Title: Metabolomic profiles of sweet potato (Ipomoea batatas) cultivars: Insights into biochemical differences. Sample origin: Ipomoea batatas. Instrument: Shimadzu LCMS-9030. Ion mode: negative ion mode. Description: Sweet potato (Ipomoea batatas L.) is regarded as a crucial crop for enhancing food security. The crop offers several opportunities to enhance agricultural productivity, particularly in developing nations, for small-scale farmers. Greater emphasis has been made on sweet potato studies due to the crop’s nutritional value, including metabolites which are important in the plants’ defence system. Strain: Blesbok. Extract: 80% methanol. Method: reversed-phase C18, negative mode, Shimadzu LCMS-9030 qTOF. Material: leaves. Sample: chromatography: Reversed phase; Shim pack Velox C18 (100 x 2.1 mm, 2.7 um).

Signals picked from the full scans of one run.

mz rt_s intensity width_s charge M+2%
581.6277 464 9.8e2 1 - -
255.1764 464 1.9e3 2 - -
650.2923 464 1.2e3 7 1 -
582.4445 464 2.0e3 2 - -
481.4915 464 1.8e3 2 - -
483.8057 464 1.5e3 2 - -
481.8077 464 1.0e3 2 - -
484.0023 464 9.5e2 1 - -
481.4670 465 1.4e3 2 - -
535.3866 465 1.3e3 18 - -
481.7451 465 1.2e3 2 - -
483.4893 465 1.7e3 2 - -
484.1564 465 1.6e3 3 - -
582.4356 465 1.5e3 3 - -
483.2176 465 1.4e3 2 - -
484.7973 465 1.2e3 6 1 -
483.9038 465 1.1e3 1 - -
484.8209 465 9.2e2 4 - -
582.4122 465 1.3e3 5 - -
483.7795 466 1.4e3 3 - -
483.5462 466 1.1e3 2 - -
615.2933 466 2.2e3 4 1 -
483.5153 466 1.8e3 4 - -
482.3841 466 1.4e3 1 - -
457.3727 466 9.2e2 14 - -
445.3612 466 2.0e3 2 - -
448.3800 466 1.9e3 1 - -
533.2889 466 1.0e3 6 - -
483.8323 466 9.4e2 2 - -
607.2581 466 3.1e3 4 1 -
484.3896 466 2.1e3 4 - -
447.3784 466 1.9e3 2 - -
483.5999 466 1.1e3 2 - -
483.7493 466 1.2e3 2 - -
483.8864 466 1.2e3 2 - -
482.3985 466 1.1e3 2 - -
481.3611 466 9.4e2 5 - -
582.4679 467 1.3e3 5 - -
484.0307 467 9.9e2 1 - -
581.1011 467 1.3e3 2 - -
